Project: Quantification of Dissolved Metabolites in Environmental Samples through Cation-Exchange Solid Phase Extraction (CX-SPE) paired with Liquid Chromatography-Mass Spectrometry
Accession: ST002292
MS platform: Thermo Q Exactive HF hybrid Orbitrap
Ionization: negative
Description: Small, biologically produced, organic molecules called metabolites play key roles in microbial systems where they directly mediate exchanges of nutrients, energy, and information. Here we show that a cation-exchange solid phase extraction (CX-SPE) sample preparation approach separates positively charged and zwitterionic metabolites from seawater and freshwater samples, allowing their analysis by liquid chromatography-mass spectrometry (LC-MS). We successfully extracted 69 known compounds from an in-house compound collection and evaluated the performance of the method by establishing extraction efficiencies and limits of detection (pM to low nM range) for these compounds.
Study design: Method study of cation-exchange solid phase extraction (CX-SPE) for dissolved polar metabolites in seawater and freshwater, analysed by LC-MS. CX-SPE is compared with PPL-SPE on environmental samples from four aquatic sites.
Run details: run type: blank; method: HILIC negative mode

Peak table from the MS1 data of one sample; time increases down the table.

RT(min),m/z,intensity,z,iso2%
10.74,61.010,4.0e4,-,-
10.76,314.887,3.4e4,-,-
10.79,215.093,7.7e4,-,-
10.79,94.997,5.0e4,-,-
10.79,95.984,4.7e4,-,-
10.79,158.016,3.9e4,-,-
10.81,312.012,1.1e5,-,-
10.81,79.956,1.0e5,-,-
10.81,119.061,1.0e5,-,-
10.81,125.899,5.9e4,-,-
10.81,116.034,5.0e4,-,-
10.81,172.070,4.9e4,-,-
10.81,137.046,4.1e4,-,-
10.81,93.045,4.0e4,-,-
10.81,61.005,3.8e4,-,-
10.81,241.085,3.4e4,-,-
10.82,122.035,2.7e5,-,-
10.82,94.029,1.3e5,-,-
10.82,89.013,1.0e5,-,-
10.82,74.993,7.6e4,-,-
10.82,267.073,7.1e4,-,-
10.82,377.984,5.7e4,-,-
10.82,196.065,5.0e4,-,-
10.82,94.963,4.8e4,-,-
10.82,151.051,4.6e4,-,-
10.82,78.973,4.4e4,-,-
10.82,226.109,4.0e4,-,-
10.84,138.019,1.5e5,-,-
10.84,76.987,8.9e4,-,-
10.84,197.083,3.8e4,-,-
10.84,227.105,3.6e4,-,-
10.86,155.946,2.2e5,-,-
10.86,233.924,1.4e5,-,-
10.86,337.907,1.4e5,-,-
10.86,61.027,7.5e4,-,-
10.86,61.011,4.1e4,-,-
10.86,124.059,3.8e4,-,-
10.87,115.003,2.2e5,-,-
10.87,176.057,4.4e4,-,-
10.87,242.105,3.9e4,-,-
10.89,119.024,1.2e5,-,-
10.89,94.004,9.0e4,-,-
10.89,71.013,8.9e4,-,-
10.89,155.036,7.0e4,-,-
10.89,132.020,6.1e4,-,-
10.89,123.067,5.8e4,-,-
10.89,95.060,5.3e4,-,-
10.89,117.045,5.1e4,-,-
10.89,199.073,4.3e4,-,-
10.90,174.962,7.8e4,-,-
10.92,94.040,3.7e4,-,-
10.94,215.083,3.6e4,-,-
10.94,82.960,3.6e4,-,-
10.95,310.903,1.5e5,-,-
10.95,61.998,7.0e4,-,-
10.97,194.940,1.3e5,-,-
10.97,167.053,6.0e4,-,-
10.97,156.951,3.9e4,-,-
10.97,216.922,3.6e4,-,-
10.98,61.017,1.6e5,-,-
10.98,108.995,4.9e4,-,-
11.00,292.892,1.3e5,-,-
11.00,313.932,7.7e4,-,-
11.00,339.905,6.6e4,-,-
11.00,136.991,4.0e4,-,-
11.02,133.059,9.9e4,-,-
11.02,258.922,4.9e4,-,-
11.02,176.057,4.3e4,-,-
11.03,116.024,1.7e5,-,-
11.03,69.008,1.4e5,-,-
11.03,94.004,8.2e4,-,-
11.03,135.030,7.4e4,-,-
11.03,104.024,7.3e4,-,-
11.03,160.062,7.1e4,-,-
11.03,178.062,6.1e4,-,-
11.03,126.030,5.5e4,-,-
11.03,125.071,5.2e4,-,-
11.03,135.019,5.0e4,-,-
11.03,121.059,4.7e4,-,-
11.03,147.056,4.6e4,-,-
11.03,93.045,4.6e4,-,-
11.03,117.045,4.4e4,-,-
11.03,84.044,4.2e4,-,-
11.03,97.003,4.1e4,-,-
11.03,132.039,4.1e4,-,-
11.03,108.032,3.5e4,-,-
11.06,138.940,4.0e4,-,-
11.08,156.944,1.5e5,-,-
11.10,212.236,4.6e4,-,-
11.10,95.028,4.2e4,-,-
11.11,61.036,7.6e4,-,-
11.11,74.961,4.0e4,-,-
11.13,167.053,4.5e4,-,-
11.14,61.001,1.6e5,-,-
11.16,180.077,5.2e4,-,-
11.18,210.079,1.1e5,-,-
11.18,74.993,7.3e4,-,-
11.18,211.074,6.1e4,-,-
11.18,199.073,5.4e4,-,-
11.18,185.046,5.2e4,-,-
11.18,203.057,4.5e4,-,-
11.18,242.105,4.1e4,-,-
11.19,235.954,1.1e5,-,-
11.19,158.035,4.9e4,-,-
11.19,229.085,4.2e4,-,-
11.19,227.105,4.1e4,-,-
11.19,170.046,4.0e4,-,-
11.22,212.134,6.8e4,-,-
11.22,215.068,4.3e4,-,-
11.22,215.093,3.6e4,-,-
11.24,76.003,8.9e4,-,-
11.24,160.062,7.1e4,-,-
11.27,61.116,1.7e5,-,-
11.27,78.973,5.4e4,-,-
11.27,300.905,4.0e4,-,-
11.34,94.039,3.9e4,-,-
11.34,94.931,3.9e4,-,-
11.35,93.017,3.9e4,-,-
11.35,155.045,3.6e4,-,-
11.37,61.027,8.7e4,-,-
11.37,76.987,4.6e4,-,-
11.37,560.877,4.5e4,-,-
11.39,115.075,1.2e5,-,-
11.39,229.084,3.5e4,-,-
11.40,129.055,6.6e4,-,-
11.40,119.043,3.5e4,-,-
11.40,198.954,3.5e4,-,-
11.42,212.131,6.7e4,-,-
11.42,227.105,3.9e4,-,-
11.42,139.014,3.7e4,-,-
11.43,212.017,7.8e4,-,-
11.43,93.019,5.1e4,-,-
11.45,61.017,2.6e5,-,-
11.45,116.959,6.5e4,-,-
11.45,211.912,6.5e4,-,-
11.45,119.035,4.6e4,-,-
11.45,121.059,4.4e4,-,-
11.47,114.935,1.2e5,-,-
11.47,68.024,5.0e4,-,-
11.47,167.053,4.6e4,-,-
11.48,176.046,4.7e4,-,-
11.48,123.030,4.3e4,-,-
11.48,170.046,4.1e4,-,-
11.48,149.054,3.8e4,-,-
11.48,125.071,3.6e4,-,-
11.48,171.102,3.5e4,-,-
11.51,61.001,2.7e5,-,-
11.51,132.029,4.5e4,-,-
11.55,154.087,3.7e4,-,-
11.55,146.045,3.7e4,-,-
11.55,226.109,3.6e4,-,-
11.58,61.017,2.9e5,-,-
11.58,212.236,6.3e4,-,-
11.58,111.008,3.6e4,-,-
11.60,122.054,3.6e4,-,-
11.60,269.116,3.5e4,-,-
11.60,197.083,3.5e4,-,-
11.63,114.935,1.1e5,-,-
11.63,217.072,5.0e4,-,-
11.63,329.125,4.7e4,-,-
11.63,215.094,4.5e4,-,-
11.64,93.008,2.3e5,-,-
11.64,216.089,1.6e5,-,-
11.64,89.013,1.5e5,-,-
11.64,183.067,1.2e5,-,-
11.64,156.056,1.2e5,-,-
11.64,225.089,1.1e5,-,-
11.64,98.035,9.3e4,-,-
11.64,169.051,8.4e4,-,-
11.64,237.090,8.1e4,-,-
11.64,115.029,7.5e4,-,-
11.64,230.105,7.3e4,-,-
11.64,117.045,7.2e4,-,-
11.64,193.073,6.5e4,-,-
11.64,176.057,6.1e4,-,-
11.64,125.899,6.0e4,-,-
11.64,117.020,5.9e4,-,-
11.64,229.084,5.4e4,-,-
11.64,132.019,5.1e4,-,-
11.64,123.067,4.9e4,-,-
11.64,172.051,4.8e4,-,-
11.64,182.047,4.7e4,-,-
11.64,218.105,4.4e4,-,-
11.64,252.101,4.4e4,-,-
11.64,158.055,4.4e4,-,-
11.64,251.105,4.3e4,-,-
11.64,94.924,4.0e4,-,-
11.64,187.081,3.9e4,-,-
11.64,201.089,3.9e4,-,-
11.64,110.071,3.8e4,-,-
11.64,164.065,3.7e4,-,-
11.64,74.961,3.6e4,-,-
11.66,93.045,3.6e4,-,-
11.68,155.036,6.6e4,-,-
11.68,96.987,3.9e4,-,-
11.68,164.035,3.7e4,-,-
11.69,121.040,1.6e5,-,-
11.69,158.035,5.7e4,-,-
11.69,241.085,5.4e4,-,-
11.69,203.057,4.9e4,-,-
